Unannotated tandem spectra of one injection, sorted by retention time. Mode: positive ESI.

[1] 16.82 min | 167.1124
| m/z | rel. int. |
|---|---|
| 93.0699 | 41 |
| 107.0855 | 100 |
| 109.0648 | 51 |
| 121.1012 | 66 |
| 139.0977 | 43 |
| 144.0324 | 38 |
| 149.0264 | 53 |
| 149.0709 | 74 |
| 149.0961 | 55 |
| 167.1107 | 43 |

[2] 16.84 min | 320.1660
| m/z | rel. int. |
|---|---|
| 80.0240 | 22 |
| 109.0648 | 14 |
| 126.0913 | 8 |
| 137.0597 | 5 |
| 141.0785 | 13 |
| 154.0861 | 67 |
| 169.0346 | 11 |
| 182.0811 | 100 |
| 186.0610 | 11 |
| 205.0526 | 7 |

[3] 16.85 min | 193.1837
| m/z | rel. int. |
|---|---|
| 74.0785 | 9 |
| 76.0942 | 13 |
| 88.0942 | 100 |
| 89.0700 | 13 |
| 90.1098 | 12 |
| 117.1199 | 15 |
| 134.0811 | 11 |
| 148.1620 | 7 |
| 162.1412 | 9 |
| 193.1835 | 8 |

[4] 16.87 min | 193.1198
| m/z | rel. int. |
|---|---|
| 74.0785 | 9 |
| 76.0942 | 13 |
| 88.0942 | 100 |
| 89.0701 | 14 |
| 90.1098 | 14 |
| 117.1199 | 15 |
| 134.0811 | 12 |
| 148.1621 | 7 |
| 162.1413 | 10 |
| 193.1185 | 9 |

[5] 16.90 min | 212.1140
| m/z | rel. int. |
|---|---|
| 74.0785 | 44 |
| 91.0542 | 46 |
| 92.0940 | 33 |
| 108.0807 | 46 |
| 121.0873 | 35 |
| 126.0914 | 20 |
| 130.1226 | 34 |
| 154.0862 | 100 |
| 166.1493 | 31 |
| 194.1175 | 27 |

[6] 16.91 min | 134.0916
| m/z | rel. int. |
|---|---|
| 61.0592 | 20 |
| 73.0752 | 31 |
| 74.0592 | 35 |
| 74.0785 | 18 |
| 75.0626 | 19 |
| 81.0699 | 20 |
| 86.0964 | 100 |
| 87.0819 | 19 |
| 107.0604 | 11 |
| 134.0907 | 23 |

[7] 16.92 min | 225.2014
| m/z | rel. int. |
|---|---|
| 61.0591 | 29 |
| 74.0785 | 29 |
| 117.1036 | 4 |
| 121.0873 | 31 |
| 135.1141 | 11 |
| 163.1284 | 3 |
| 164.0671 | 5 |
| 164.1124 | 14 |
| 181.1389 | 100 |
| 182.0775 | 3 |

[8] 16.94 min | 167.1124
| m/z | rel. int. |
|---|---|
| 93.0698 | 33 |
| 107.0855 | 100 |
| 109.0648 | 37 |
| 121.1011 | 64 |
| 122.0712 | 41 |
| 139.0977 | 43 |
| 144.0324 | 33 |
| 149.0708 | 44 |
| 149.0960 | 63 |
| 167.1106 | 40 |

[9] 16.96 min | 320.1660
| m/z | rel. int. |
|---|---|
| 80.0240 | 14 |
| 91.1132 | 17 |
| 109.0648 | 14 |
| 126.0912 | 7 |
| 137.0597 | 8 |
| 141.0785 | 8 |
| 154.0862 | 62 |
| 155.0702 | 6 |
| 182.0811 | 100 |
| 186.0611 | 7 |

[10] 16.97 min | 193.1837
| m/z | rel. int. |
|---|---|
| 74.0785 | 10 |
| 76.0942 | 14 |
| 88.0942 | 100 |
| 89.0700 | 14 |
| 90.1098 | 12 |
| 117.1199 | 15 |
| 134.0811 | 14 |
| 157.0977 | 8 |
| 162.1413 | 7 |
| 175.1082 | 7 |

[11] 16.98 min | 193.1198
| m/z | rel. int. |
|---|---|
| 74.0785 | 11 |
| 76.0942 | 13 |
| 88.0942 | 100 |
| 89.0700 | 14 |
| 90.1098 | 13 |
| 117.1199 | 15 |
| 134.0811 | 15 |
| 157.0978 | 10 |
| 162.1412 | 8 |
| 193.1186 | 10 |

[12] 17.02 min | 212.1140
| m/z | rel. int. |
|---|---|
| 74.0786 | 21 |
| 91.0542 | 51 |
| 92.0940 | 27 |
| 108.0807 | 39 |
| 121.0874 | 32 |
| 130.1227 | 39 |
| 145.0784 | 22 |
| 154.0862 | 100 |
| 166.0862 | 18 |
| 194.1176 | 29 |

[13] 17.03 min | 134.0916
| m/z | rel. int. |
|---|---|
| 73.0752 | 30 |
| 74.0592 | 34 |
| 74.0785 | 19 |
| 75.0626 | 20 |
| 81.0699 | 23 |
| 86.0964 | 100 |
| 87.0819 | 20 |
| 87.0908 | 59 |
| 88.0942 | 60 |
| 134.0907 | 24 |

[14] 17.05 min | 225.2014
| m/z | rel. int. |
|---|---|
| 61.0591 | 29 |
| 74.0785 | 28 |
| 117.1036 | 4 |
| 121.0873 | 30 |
| 135.1142 | 11 |
| 163.1284 | 3 |
| 164.0671 | 9 |
| 164.1124 | 14 |
| 181.1389 | 100 |
| 182.0776 | 5 |

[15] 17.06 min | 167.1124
| m/z | rel. int. |
|---|---|
| 107.0855 | 100 |
| 109.0648 | 54 |
| 121.1012 | 56 |
| 122.0712 | 58 |
| 139.0977 | 69 |
| 149.0233 | 49 |
| 149.0264 | 51 |
| 149.0709 | 64 |
| 149.0961 | 77 |
| 167.1107 | 71 |

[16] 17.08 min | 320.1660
| m/z | rel. int. |
|---|---|
| 74.0785 | 7 |
| 80.0240 | 24 |
| 91.1132 | 16 |
| 109.0648 | 12 |
| 137.0597 | 11 |
| 141.0784 | 15 |
| 154.0862 | 73 |
| 169.0344 | 7 |
| 182.0811 | 100 |
| 205.0529 | 7 |

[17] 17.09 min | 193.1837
| m/z | rel. int. |
|---|---|
| 72.0808 | 9 |
| 74.0786 | 10 |
| 76.0942 | 14 |
| 88.0942 | 100 |
| 89.0700 | 15 |
| 90.1099 | 12 |
| 117.1199 | 12 |
| 134.0811 | 19 |
| 157.0978 | 10 |
| 162.1413 | 8 |

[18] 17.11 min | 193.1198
| m/z | rel. int. |
|---|---|
| 72.0808 | 8 |
| 74.0785 | 9 |
| 76.0942 | 12 |
| 88.0942 | 100 |
| 89.0700 | 15 |
| 90.1098 | 12 |
| 117.1199 | 14 |
| 134.0811 | 24 |
| 157.0977 | 10 |
| 193.1186 | 12 |

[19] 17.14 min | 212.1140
| m/z | rel. int. |
|---|---|
| 72.0807 | 17 |
| 90.0913 | 27 |
| 91.0542 | 46 |
| 108.0807 | 41 |
| 126.0913 | 19 |
| 130.1227 | 30 |
| 132.0750 | 16 |
| 145.0785 | 22 |
| 154.0862 | 100 |
| 194.1176 | 27 |

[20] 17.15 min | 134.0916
| m/z | rel. int. |
|---|---|
| 73.0752 | 24 |
| 74.0592 | 24 |
| 74.0785 | 14 |
| 81.0699 | 23 |
| 86.0964 | 100 |
| 87.0544 | 15 |
| 87.0819 | 24 |
| 87.0908 | 48 |
| 88.0942 | 54 |
| 134.0907 | 26 |

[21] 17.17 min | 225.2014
| m/z | rel. int. |
|---|---|
| 61.0592 | 29 |
| 62.9819 | 4 |
| 74.0785 | 29 |
| 117.1037 | 4 |
| 121.0873 | 30 |
| 135.1142 | 11 |
| 164.0671 | 25 |
| 164.1124 | 15 |
| 181.1389 | 100 |
| 182.0777 | 15 |

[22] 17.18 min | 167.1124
| m/z | rel. int. |
|---|---|
| 107.0855 | 100 |
| 109.0648 | 43 |
| 121.1011 | 44 |
| 122.0713 | 43 |
| 139.0977 | 43 |
| 149.0233 | 40 |
| 149.0264 | 48 |
| 149.0709 | 63 |
| 149.0960 | 56 |
| 167.1106 | 51 |

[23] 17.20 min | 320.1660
| m/z | rel. int. |
|---|---|
| 80.0240 | 14 |
| 91.1131 | 5 |
| 96.9952 | 5 |
| 109.0648 | 13 |
| 137.0597 | 12 |
| 141.0784 | 9 |
| 154.0861 | 66 |
| 169.0345 | 5 |
| 182.0811 | 100 |
| 186.0611 | 9 |

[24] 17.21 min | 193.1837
| m/z | rel. int. |
|---|---|
| 72.0807 | 12 |
| 74.0785 | 10 |
| 76.0942 | 11 |
| 88.0942 | 100 |
| 89.0700 | 17 |
| 90.1098 | 13 |
| 117.1199 | 15 |
| 134.0811 | 31 |
| 157.0977 | 9 |
| 193.1837 | 8 |

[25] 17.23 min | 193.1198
| m/z | rel. int. |
|---|---|
| 72.0808 | 13 |
| 74.0785 | 12 |
| 76.0942 | 14 |
| 88.0942 | 100 |
| 89.0700 | 12 |
| 90.1098 | 12 |
| 117.1199 | 13 |
| 134.0811 | 36 |
| 193.1185 | 18 |
| 193.1225 | 11 |

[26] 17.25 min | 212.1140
| m/z | rel. int. |
|---|---|
| 72.0807 | 27 |
| 90.0914 | 33 |
| 91.0542 | 51 |
| 108.0807 | 42 |
| 126.0913 | 32 |
| 130.1227 | 48 |
| 154.0861 | 100 |
| 166.0862 | 18 |
| 166.1225 | 19 |
| 194.1176 | 37 |

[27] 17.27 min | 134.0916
| m/z | rel. int. |
|---|---|
| 73.0752 | 16 |
| 74.0592 | 16 |
| 81.0699 | 22 |
| 86.0964 | 100 |
| 87.0544 | 15 |
| 87.0738 | 12 |
| 87.0819 | 22 |
| 87.0908 | 26 |
| 88.0941 | 25 |
| 107.0603 | 12 |

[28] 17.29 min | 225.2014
| m/z | rel. int. |
|---|---|
| 61.0592 | 29 |
| 62.9819 | 11 |
| 74.0785 | 31 |
| 87.9963 | 8 |
| 121.0873 | 31 |
| 135.1142 | 11 |
| 164.0671 | 63 |
| 164.1124 | 15 |
| 181.1389 | 100 |
| 182.0777 | 38 |

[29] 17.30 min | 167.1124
| m/z | rel. int. |
|---|---|
| 107.0855 | 100 |
| 109.0648 | 41 |
| 121.1011 | 64 |
| 122.0712 | 42 |
| 139.0977 | 43 |
| 144.0324 | 41 |
| 149.0233 | 44 |
| 149.0264 | 47 |
| 149.0709 | 65 |
| 149.0960 | 55 |

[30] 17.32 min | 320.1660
| m/z | rel. int. |
|---|---|
| 80.0239 | 17 |
| 109.0647 | 14 |
| 126.0912 | 8 |
| 137.0596 | 13 |
| 141.0785 | 9 |
| 154.0861 | 54 |
| 182.0811 | 100 |
| 186.0608 | 8 |
| 205.0525 | 10 |
| 233.0473 | 13 |

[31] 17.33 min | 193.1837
| m/z | rel. int. |
|---|---|
| 72.0807 | 22 |
| 74.0785 | 16 |
| 76.0942 | 14 |
| 88.0942 | 100 |
| 89.0700 | 16 |
| 90.1098 | 14 |
| 117.1198 | 18 |
| 134.0811 | 43 |
| 157.0977 | 16 |
| 175.1083 | 13 |

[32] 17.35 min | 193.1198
| m/z | rel. int. |
|---|---|
| 72.0807 | 18 |
| 74.0785 | 13 |
| 76.0942 | 13 |
| 88.0942 | 100 |
| 89.0699 | 13 |
| 117.1198 | 17 |
| 134.0811 | 44 |
| 157.0977 | 14 |
| 175.1082 | 14 |
| 193.1184 | 22 |

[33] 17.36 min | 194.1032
| m/z | rel. int. |
|---|---|
| 58.0654 | 40 |
| 89.0975 | 11 |
| 102.0549 | 10 |
| 118.0318 | 8 |
| 135.0440 | 100 |
| 136.1064 | 8 |
| 148.0967 | 7 |
| 149.0596 | 5 |
| 166.0861 | 9 |
| 176.1069 | 15 |

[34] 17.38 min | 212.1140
| m/z | rel. int. |
|---|---|
| 90.0914 | 29 |
| 91.0542 | 71 |
| 108.0807 | 51 |
| 120.0807 | 22 |
| 126.0913 | 23 |
| 130.1226 | 41 |
| 154.0862 | 100 |
| 166.0862 | 24 |
| 194.1176 | 38 |
| 194.1540 | 22 |

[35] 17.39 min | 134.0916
| m/z | rel. int. |
|---|---|
| 74.0592 | 13 |
| 81.0699 | 28 |
| 86.0964 | 100 |
| 87.0544 | 15 |
| 87.0738 | 11 |
| 87.0819 | 23 |
| 87.0908 | 18 |
| 88.0942 | 19 |
| 107.0604 | 11 |
| 116.1070 | 14 |

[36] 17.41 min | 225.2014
| m/z | rel. int. |
|---|---|
| 61.0592 | 25 |
| 62.9819 | 18 |
| 74.0785 | 26 |
| 87.9963 | 11 |
| 121.0873 | 25 |
| 135.1142 | 10 |
| 164.0671 | 100 |
| 164.1124 | 12 |
| 181.1389 | 88 |
| 182.0777 | 57 |

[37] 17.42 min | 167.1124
| m/z | rel. int. |
|---|---|
| 107.0855 | 100 |
| 109.0648 | 45 |
| 121.1012 | 66 |
| 122.0713 | 34 |
| 139.0977 | 43 |
| 144.0324 | 45 |
| 149.0264 | 69 |
| 149.0709 | 63 |
| 149.0960 | 45 |
| 167.1107 | 52 |

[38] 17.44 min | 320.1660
| m/z | rel. int. |
|---|---|
| 80.0240 | 19 |
| 109.0648 | 15 |
| 126.0913 | 4 |
| 137.0596 | 11 |
| 141.0785 | 9 |
| 154.0861 | 54 |
| 169.0344 | 9 |
| 182.0811 | 100 |
| 186.0609 | 12 |
| 205.0526 | 9 |

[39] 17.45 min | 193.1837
| m/z | rel. int. |
|---|---|
| 72.0807 | 21 |
| 74.0785 | 18 |
| 76.0942 | 12 |
| 88.0942 | 100 |
| 89.0700 | 14 |
| 90.1098 | 12 |
| 117.1199 | 13 |
| 134.0811 | 52 |
| 157.0978 | 13 |
| 175.1082 | 13 |

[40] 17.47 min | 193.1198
| m/z | rel. int. |
|---|---|
| 72.0808 | 26 |
| 74.0785 | 15 |
| 88.0942 | 100 |
| 90.1098 | 15 |
| 117.1199 | 15 |
| 134.0811 | 54 |
| 157.0978 | 19 |
| 175.1082 | 16 |
| 193.1185 | 32 |
| 193.1224 | 20 |

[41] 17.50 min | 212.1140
| m/z | rel. int. |
|---|---|
| 72.0807 | 20 |
| 90.0913 | 25 |
| 91.0542 | 65 |
| 108.0807 | 43 |
| 120.0808 | 16 |
| 126.0913 | 20 |
| 130.1226 | 46 |
| 145.0783 | 18 |
| 154.0862 | 100 |
| 194.1176 | 32 |

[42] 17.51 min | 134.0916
| m/z | rel. int. |
|---|---|
| 73.0752 | 10 |
| 81.0699 | 24 |
| 86.0964 | 100 |
| 87.0544 | 16 |
| 87.0738 | 12 |
| 87.0819 | 20 |
| 87.0908 | 14 |
| 88.0942 | 14 |
| 107.0603 | 11 |
| 116.1070 | 12 |

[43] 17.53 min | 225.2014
| m/z | rel. int. |
|---|---|
| 61.0592 | 18 |
| 62.9819 | 16 |
| 74.0785 | 18 |
| 87.9963 | 12 |
| 121.0873 | 19 |
| 135.1142 | 7 |
| 164.0671 | 100 |
| 164.1124 | 9 |
| 181.1389 | 65 |
| 182.0777 | 57 |

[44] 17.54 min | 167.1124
| m/z | rel. int. |
|---|---|
| 107.0855 | 100 |
| 109.0648 | 38 |
| 121.1012 | 62 |
| 122.0712 | 37 |
| 139.0977 | 41 |
| 144.0324 | 44 |
| 149.0264 | 57 |
| 149.0709 | 62 |
| 149.0960 | 63 |
| 167.1106 | 44 |

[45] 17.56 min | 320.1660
| m/z | rel. int. |
|---|---|
| 74.0785 | 10 |
| 80.0240 | 18 |
| 109.0648 | 12 |
| 128.9534 | 9 |
| 137.0597 | 10 |
| 141.0785 | 12 |
| 154.0862 | 60 |
| 169.0344 | 16 |
| 182.0811 | 100 |
| 183.0844 | 10 |

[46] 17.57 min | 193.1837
| m/z | rel. int. |
|---|---|
| 72.0808 | 27 |
| 73.0841 | 15 |
| 74.0785 | 14 |
| 83.0603 | 13 |
| 88.0942 | 100 |
| 90.1098 | 14 |
| 134.0811 | 72 |
| 151.1116 | 14 |
| 157.0977 | 16 |
| 175.1083 | 20 |

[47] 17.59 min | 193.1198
| m/z | rel. int. |
|---|---|
| 72.0807 | 33 |
| 74.0785 | 18 |
| 83.0603 | 16 |
| 88.0942 | 100 |
| 117.1199 | 17 |
| 134.0811 | 71 |
| 147.1167 | 16 |
| 157.0977 | 22 |
| 175.1082 | 16 |
| 193.1184 | 40 |

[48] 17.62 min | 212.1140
| m/z | rel. int. |
|---|---|
| 72.0807 | 25 |
| 90.0914 | 24 |
| 91.0542 | 49 |
| 108.0808 | 41 |
| 130.1226 | 43 |
| 154.0862 | 100 |
| 166.0859 | 23 |
| 194.0811 | 16 |
| 194.1174 | 44 |
| 194.1538 | 17 |

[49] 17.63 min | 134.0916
| m/z | rel. int. |
|---|---|
| 81.0699 | 29 |
| 86.0964 | 100 |
| 87.0545 | 16 |
| 87.0738 | 12 |
| 87.0819 | 21 |
| 87.0908 | 11 |
| 88.0942 | 11 |
| 107.0604 | 10 |
| 116.1070 | 12 |
| 134.0907 | 24 |

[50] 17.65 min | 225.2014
| m/z | rel. int. |
|---|---|
| 61.0592 | 17 |
| 62.9819 | 18 |
| 74.0785 | 17 |
| 87.9963 | 11 |
| 121.0873 | 18 |
| 164.0671 | 100 |
| 164.1125 | 8 |
| 181.1389 | 52 |
| 182.0777 | 58 |
| 208.0763 | 7 |

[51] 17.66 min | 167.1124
| m/z | rel. int. |
|---|---|
| 107.0855 | 100 |
| 109.0648 | 66 |
| 121.1012 | 64 |
| 122.0712 | 44 |
| 139.0977 | 54 |
| 144.0325 | 58 |
| 149.0264 | 86 |
| 149.0709 | 60 |
| 149.0961 | 54 |
| 167.1107 | 53 |

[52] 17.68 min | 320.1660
| m/z | rel. int. |
|---|---|
| 80.0240 | 24 |
| 88.0578 | 11 |
| 109.0648 | 13 |
| 128.9535 | 16 |
| 137.0597 | 11 |
| 141.0786 | 10 |
| 154.0862 | 70 |
| 169.0345 | 10 |
| 182.0811 | 100 |
| 186.0609 | 10 |

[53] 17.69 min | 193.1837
| m/z | rel. int. |
|---|---|
| 72.0808 | 34 |
| 73.0842 | 19 |
| 74.0785 | 27 |
| 83.0603 | 16 |
| 88.0942 | 100 |
| 115.0543 | 18 |
| 117.1199 | 17 |
| 134.0811 | 89 |
| 157.0978 | 23 |
| 168.0080 | 20 |

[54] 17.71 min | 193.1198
| m/z | rel. int. |
|---|---|
| 72.0808 | 36 |
| 74.0785 | 19 |
| 88.0942 | 100 |
| 134.0811 | 78 |
| 151.1117 | 18 |
| 157.0978 | 18 |
| 175.1081 | 19 |
| 175.1117 | 19 |
| 193.1184 | 38 |
| 193.1224 | 24 |

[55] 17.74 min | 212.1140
| m/z | rel. int. |
|---|---|
| 90.0913 | 23 |
| 91.0542 | 51 |
| 108.0807 | 44 |
| 126.0914 | 19 |
| 130.1226 | 30 |
| 145.0783 | 21 |
| 154.0861 | 100 |
| 166.0862 | 21 |
| 194.0814 | 20 |
| 194.1174 | 33 |

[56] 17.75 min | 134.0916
| m/z | rel. int. |
|---|---|
| 81.0699 | 28 |
| 86.0964 | 100 |
| 87.0545 | 17 |
| 87.0738 | 12 |
| 87.0819 | 22 |
| 87.0908 | 10 |
| 88.0942 | 9 |
| 107.0603 | 10 |
| 116.1070 | 11 |
| 134.0907 | 25 |

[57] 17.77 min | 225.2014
| m/z | rel. int. |
|---|---|
| 61.0592 | 15 |
| 62.9819 | 20 |
| 74.0785 | 14 |
| 87.9963 | 11 |
| 121.0874 | 15 |
| 164.0671 | 100 |
| 164.1124 | 8 |
| 181.1389 | 51 |
| 182.0777 | 52 |
| 208.0763 | 7 |

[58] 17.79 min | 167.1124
| m/z | rel. int. |
|---|---|
| 88.0942 | 100 |
| 89.0975 | 49 |
| 107.0855 | 65 |
| 109.0648 | 39 |
| 121.1012 | 51 |
| 135.1030 | 60 |
| 139.0978 | 34 |
| 149.0264 | 35 |
| 149.0709 | 47 |
| 149.0961 | 43 |

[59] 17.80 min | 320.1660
| m/z | rel. int. |
|---|---|
| 80.0240 | 16 |
| 81.0699 | 8 |
| 109.0647 | 11 |
| 122.0811 | 5 |
| 126.0913 | 5 |
| 128.9534 | 14 |
| 141.0784 | 14 |
| 154.0862 | 67 |
| 169.0344 | 10 |
| 182.0811 | 100 |

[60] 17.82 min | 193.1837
| m/z | rel. int. |
|---|---|
| 72.0808 | 34 |
| 73.0841 | 19 |
| 74.0785 | 23 |
| 88.0942 | 93 |
| 134.0811 | 100 |
| 135.0804 | 18 |
| 151.1116 | 17 |
| 157.0978 | 21 |
| 170.0236 | 18 |
| 175.1082 | 23 |

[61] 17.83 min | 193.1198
| m/z | rel. int. |
|---|---|
| 72.0808 | 40 |
| 73.0841 | 19 |
| 74.0785 | 30 |
| 88.0942 | 100 |
| 134.0811 | 96 |
| 147.1168 | 21 |
| 151.1117 | 20 |
| 157.0978 | 19 |
| 193.1185 | 40 |
| 193.1224 | 27 |

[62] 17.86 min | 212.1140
| m/z | rel. int. |
|---|---|
| 89.0975 | 22 |
| 90.0913 | 25 |
| 91.0542 | 52 |
| 108.0808 | 41 |
| 126.0912 | 22 |
| 130.1226 | 32 |
| 154.0861 | 100 |
| 194.1176 | 27 |
| 194.1540 | 18 |
| 212.1160 | 49 |

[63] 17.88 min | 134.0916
| m/z | rel. int. |
|---|---|
| 81.0699 | 27 |
| 86.0964 | 100 |
| 87.0544 | 18 |
| 87.0738 | 12 |
| 87.0819 | 23 |
| 87.0908 | 8 |
| 88.0578 | 9 |
| 88.0941 | 8 |
| 107.0603 | 12 |
| 116.1070 | 10 |

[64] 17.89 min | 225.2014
| m/z | rel. int. |
|---|---|
| 61.0592 | 17 |
| 62.9819 | 18 |
| 74.0785 | 16 |
| 87.9963 | 12 |
| 104.0706 | 7 |
| 121.0874 | 16 |
| 164.0671 | 100 |
| 164.1125 | 7 |
| 181.1389 | 51 |
| 182.0777 | 59 |

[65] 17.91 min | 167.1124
| m/z | rel. int. |
|---|---|
| 88.0942 | 100 |
| 89.0975 | 60 |
| 107.0855 | 48 |
| 121.1012 | 33 |
| 135.1030 | 70 |
| 139.0978 | 26 |
| 144.0325 | 27 |
| 149.0264 | 36 |
| 149.0961 | 27 |
| 167.1108 | 27 |

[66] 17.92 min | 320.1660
| m/z | rel. int. |
|---|---|
| 80.0241 | 20 |
| 109.0648 | 10 |
| 126.0914 | 9 |
| 128.9534 | 11 |
| 137.0597 | 13 |
| 141.0786 | 10 |
| 154.0862 | 67 |
| 169.0344 | 12 |
| 182.0811 | 100 |
| 186.0611 | 9 |

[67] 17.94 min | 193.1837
| m/z | rel. int. |
|---|---|
| 72.0807 | 41 |
| 73.0841 | 20 |
| 74.0785 | 29 |
| 83.0603 | 20 |
| 88.0942 | 99 |
| 117.1199 | 20 |
| 134.0811 | 100 |
| 147.1167 | 28 |
| 157.0977 | 28 |
| 175.1118 | 20 |

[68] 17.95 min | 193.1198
| m/z | rel. int. |
|---|---|
| 72.0807 | 38 |
| 73.0841 | 24 |
| 74.0785 | 24 |
| 83.0603 | 21 |
| 88.0942 | 100 |
| 134.0811 | 100 |
| 168.0079 | 23 |
| 175.1082 | 23 |
| 193.1184 | 60 |
| 193.1224 | 30 |

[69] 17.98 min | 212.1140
| m/z | rel. int. |
|---|---|
| 89.0975 | 17 |
| 90.0913 | 30 |
| 91.0542 | 61 |
| 108.0807 | 40 |
| 126.0913 | 23 |
| 130.1227 | 27 |
| 154.0862 | 100 |
| 166.0862 | 19 |
| 194.0811 | 17 |
| 194.1176 | 37 |

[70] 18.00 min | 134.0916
| m/z | rel. int. |
|---|---|
| 72.0807 | 6 |
| 81.0699 | 28 |
| 86.0964 | 100 |
| 87.0544 | 19 |
| 87.0738 | 10 |
| 87.0819 | 26 |
| 88.0578 | 8 |
| 88.0941 | 7 |
| 107.0603 | 12 |
| 116.1069 | 9 |

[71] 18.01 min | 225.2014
| m/z | rel. int. |
|---|---|
| 61.0592 | 16 |
| 62.9819 | 21 |
| 74.0785 | 20 |
| 87.9963 | 10 |
| 104.0705 | 14 |
| 121.0874 | 17 |
| 164.0671 | 100 |
| 176.9692 | 9 |
| 181.1389 | 53 |
| 182.0777 | 62 |

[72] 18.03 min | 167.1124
| m/z | rel. int. |
|---|---|
| 88.0942 | 100 |
| 89.0975 | 52 |
| 107.0855 | 86 |
| 121.1011 | 49 |
| 122.0713 | 34 |
| 135.1030 | 70 |
| 149.0264 | 66 |
| 149.0708 | 39 |
| 149.0960 | 55 |
| 167.1106 | 38 |

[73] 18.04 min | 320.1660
| m/z | rel. int. |
|---|---|
| 80.0240 | 20 |
| 88.0578 | 5 |
| 109.0648 | 10 |
| 128.9535 | 16 |
| 137.0596 | 12 |
| 154.0862 | 85 |
| 169.0344 | 8 |
| 182.0811 | 100 |
| 183.0845 | 5 |
| 302.1746 | 5 |

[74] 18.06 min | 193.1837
| m/z | rel. int. |
|---|---|
| 72.0808 | 44 |
| 73.0841 | 19 |
| 74.0785 | 24 |
| 83.0603 | 18 |
| 88.0757 | 17 |
| 88.0942 | 79 |
| 134.0811 | 100 |
| 147.1167 | 18 |
| 157.0977 | 24 |
| 175.1082 | 18 |

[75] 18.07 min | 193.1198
| m/z | rel. int. |
|---|---|
| 72.0807 | 55 |
| 73.0842 | 21 |
| 83.0603 | 19 |
| 88.0942 | 76 |
| 134.0811 | 100 |
| 147.1167 | 23 |
| 157.0977 | 22 |
| 175.1117 | 21 |
| 193.1184 | 50 |
| 193.1224 | 33 |

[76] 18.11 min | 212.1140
| m/z | rel. int. |
|---|---|
| 72.0808 | 22 |
| 89.0975 | 22 |
| 90.0913 | 27 |
| 91.0542 | 62 |
| 108.0807 | 45 |
| 126.0913 | 22 |
| 130.1227 | 35 |
| 154.0862 | 100 |
| 166.0862 | 24 |
| 194.1176 | 24 |

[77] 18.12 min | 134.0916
| m/z | rel. int. |
|---|---|
| 72.0807 | 6 |
| 81.0699 | 28 |
| 86.0964 | 100 |
| 87.0544 | 20 |
| 87.0738 | 14 |
| 87.0819 | 21 |
| 88.0578 | 8 |
| 88.0942 | 6 |
| 107.0603 | 12 |
| 116.1070 | 13 |

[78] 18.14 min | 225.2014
| m/z | rel. int. |
|---|---|
| 61.0592 | 17 |
| 62.9819 | 20 |
| 74.0785 | 19 |
| 87.9963 | 12 |
| 104.0705 | 15 |
| 121.0873 | 14 |
| 164.0671 | 100 |
| 176.9691 | 11 |
| 181.1389 | 56 |
| 182.0777 | 62 |

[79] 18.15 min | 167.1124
| m/z | rel. int. |
|---|---|
| 88.0942 | 100 |
| 89.0975 | 51 |
| 107.0855 | 86 |
| 121.1012 | 54 |
| 135.1030 | 62 |
| 139.0977 | 43 |
| 149.0264 | 61 |
| 149.0709 | 55 |
| 149.0961 | 46 |
| 167.1107 | 42 |

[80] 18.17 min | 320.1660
| m/z | rel. int. |
|---|---|
| 80.0240 | 21 |
| 109.0648 | 10 |
| 128.9534 | 10 |
| 137.0596 | 12 |
| 141.0785 | 9 |
| 154.0862 | 58 |
| 182.0811 | 100 |
| 183.0845 | 10 |
| 186.0609 | 10 |
| 233.0471 | 10 |

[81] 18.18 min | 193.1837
| m/z | rel. int. |
|---|---|
| 72.0808 | 44 |
| 73.0841 | 20 |
| 74.0785 | 22 |
| 83.0604 | 20 |
| 88.0942 | 56 |
| 133.1012 | 16 |
| 134.0811 | 100 |
| 147.1168 | 19 |
| 157.0978 | 19 |
| 175.1117 | 19 |

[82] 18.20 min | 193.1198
| m/z | rel. int. |
|---|---|
| 72.0808 | 39 |
| 74.0785 | 27 |
| 83.0604 | 19 |
| 88.0942 | 61 |
| 134.0811 | 100 |
| 157.0977 | 26 |
| 175.1082 | 22 |
| 175.1118 | 18 |
| 193.1185 | 48 |
| 193.1225 | 30 |

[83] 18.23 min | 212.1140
| m/z | rel. int. |
|---|---|
| 72.0807 | 21 |
| 89.0975 | 29 |
| 90.0913 | 35 |
| 91.0542 | 56 |
| 108.0807 | 50 |
| 126.0913 | 24 |
| 130.1226 | 49 |
| 154.0861 | 100 |
| 166.0862 | 33 |
| 194.1177 | 26 |

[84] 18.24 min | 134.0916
| m/z | rel. int. |
|---|---|
| 72.0808 | 5 |
| 81.0699 | 29 |
| 86.0964 | 100 |
| 87.0545 | 19 |
| 87.0738 | 14 |
| 87.0819 | 21 |
| 88.0578 | 8 |
| 107.0603 | 13 |
| 116.0802 | 5 |
| 116.1070 | 13 |

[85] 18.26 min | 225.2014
| m/z | rel. int. |
|---|---|
| 61.0592 | 16 |
| 62.9819 | 18 |
| 74.0785 | 20 |
| 86.0600 | 14 |
| 104.0706 | 22 |
| 121.0873 | 19 |
| 164.0671 | 100 |
| 176.9692 | 18 |
| 181.1389 | 53 |
| 182.0777 | 62 |

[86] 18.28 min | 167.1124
| m/z | rel. int. |
|---|---|
| 88.0942 | 85 |
| 89.0975 | 45 |
| 107.0855 | 100 |
| 109.0648 | 50 |
| 121.1012 | 60 |
| 135.1030 | 51 |
| 139.0977 | 49 |
| 149.0264 | 73 |
| 149.0709 | 74 |
| 149.0961 | 63 |

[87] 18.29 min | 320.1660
| m/z | rel. int. |
|---|---|
| 80.0240 | 20 |
| 109.0647 | 8 |
| 128.9534 | 11 |
| 135.0664 | 5 |
| 137.0598 | 15 |
| 141.0784 | 10 |
| 154.0861 | 60 |
| 169.0345 | 9 |
| 182.0811 | 100 |
| 186.0608 | 14 |

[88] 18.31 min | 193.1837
| m/z | rel. int. |
|---|---|
| 72.0807 | 48 |
| 73.0841 | 22 |
| 74.0785 | 28 |
| 83.0603 | 20 |
| 88.0942 | 63 |
| 134.0811 | 100 |
| 147.1168 | 18 |
| 151.1117 | 16 |
| 157.0978 | 19 |
| 175.1082 | 19 |

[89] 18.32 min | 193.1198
| m/z | rel. int. |
|---|---|
| 72.0808 | 40 |
| 73.0842 | 20 |
| 74.0785 | 34 |
| 88.0942 | 57 |
| 134.0811 | 100 |
| 151.1117 | 20 |
| 157.0978 | 23 |
| 175.1082 | 25 |
| 193.1185 | 49 |
| 193.1225 | 27 |

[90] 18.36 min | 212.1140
| m/z | rel. int. |
|---|---|
| 72.0808 | 20 |
| 89.0975 | 32 |
| 90.0913 | 34 |
| 91.0542 | 59 |
| 108.0808 | 45 |
| 126.0913 | 18 |
| 130.1226 | 44 |
| 154.0862 | 100 |
| 166.0861 | 26 |
| 194.1174 | 29 |

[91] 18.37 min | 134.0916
| m/z | rel. int. |
|---|---|
| 72.0808 | 6 |
| 81.0699 | 31 |
| 86.0964 | 100 |
| 87.0544 | 18 |
| 87.0738 | 11 |
| 87.0819 | 23 |
| 88.0578 | 9 |
| 106.0651 | 5 |
| 107.0603 | 11 |
| 116.1070 | 12 |

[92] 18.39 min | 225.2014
| m/z | rel. int. |
|---|---|
| 61.0592 | 22 |
| 62.9819 | 20 |
| 74.0785 | 24 |
| 86.0600 | 15 |
| 104.0706 | 27 |
| 121.0874 | 20 |
| 164.0672 | 100 |
| 176.9692 | 24 |
| 181.1389 | 54 |
| 182.0778 | 57 |

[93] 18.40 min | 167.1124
| m/z | rel. int. |
|---|---|
| 88.0942 | 74 |
| 107.0855 | 100 |
| 109.0648 | 49 |
| 121.1012 | 76 |
| 122.0713 | 47 |
| 135.1030 | 48 |
| 149.0264 | 75 |
| 149.0709 | 53 |
| 149.0961 | 56 |
| 167.1106 | 51 |

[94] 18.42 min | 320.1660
| m/z | rel. int. |
|---|---|
| 80.0240 | 22 |
| 109.0648 | 15 |
| 126.0913 | 8 |
| 128.9534 | 8 |
| 137.0597 | 11 |
| 141.0785 | 8 |
| 154.0862 | 50 |
| 169.0344 | 15 |
| 182.0811 | 100 |
| 186.0609 | 9 |

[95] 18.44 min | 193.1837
| m/z | rel. int. |
|---|---|
| 72.0807 | 54 |
| 73.0841 | 21 |
| 74.0785 | 25 |
| 83.0603 | 27 |
| 88.0941 | 57 |
| 119.0855 | 21 |
| 134.0811 | 100 |
| 151.1117 | 21 |
| 157.0977 | 20 |
| 175.1081 | 30 |

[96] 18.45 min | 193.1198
| m/z | rel. int. |
|---|---|
| 72.0807 | 44 |
| 73.0841 | 24 |
| 74.0785 | 24 |
| 88.0941 | 54 |
| 134.0811 | 100 |
| 135.0803 | 20 |
| 151.1117 | 23 |
| 175.1118 | 22 |
| 193.1184 | 52 |
| 193.1224 | 29 |

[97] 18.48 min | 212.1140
| m/z | rel. int. |
|---|---|
| 89.0975 | 21 |
| 90.0913 | 24 |
| 91.0542 | 48 |
| 108.0807 | 44 |
| 126.0913 | 30 |
| 130.1226 | 34 |
| 145.0784 | 17 |
| 154.0862 | 100 |
| 166.0862 | 16 |
| 194.1175 | 33 |

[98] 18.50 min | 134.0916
| m/z | rel. int. |
|---|---|
| 72.0807 | 7 |
| 81.0698 | 35 |
| 86.0964 | 100 |
| 87.0544 | 21 |
| 87.0737 | 14 |
| 87.0819 | 25 |
| 88.0578 | 10 |
| 88.0941 | 6 |
| 107.0603 | 15 |
| 116.1069 | 15 |

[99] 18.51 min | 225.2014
| m/z | rel. int. |
|---|---|
| 62.9819 | 21 |
| 74.0785 | 26 |
| 86.0600 | 19 |
| 104.0705 | 24 |
| 122.0811 | 22 |
| 164.0671 | 100 |
| 176.9692 | 27 |
| 180.1018 | 18 |
| 181.1389 | 62 |
| 182.0777 | 58 |

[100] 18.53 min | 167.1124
| m/z | rel. int. |
|---|---|
| 88.0941 | 48 |
| 93.0699 | 42 |
| 107.0855 | 100 |
| 109.0648 | 54 |
| 121.1011 | 66 |
| 139.0977 | 56 |
| 149.0264 | 88 |
| 149.0708 | 59 |
| 149.0960 | 63 |
| 167.1107 | 50 |

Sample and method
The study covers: Mus musculus, Saccharomyces cerevisiae
Acquired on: Q Exactive Plus
Preparation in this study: Q Exactive Plus LC-MS, positive mode full-scan MS1.
Method: positive mode
Project: Raw data files for NetID manuscript
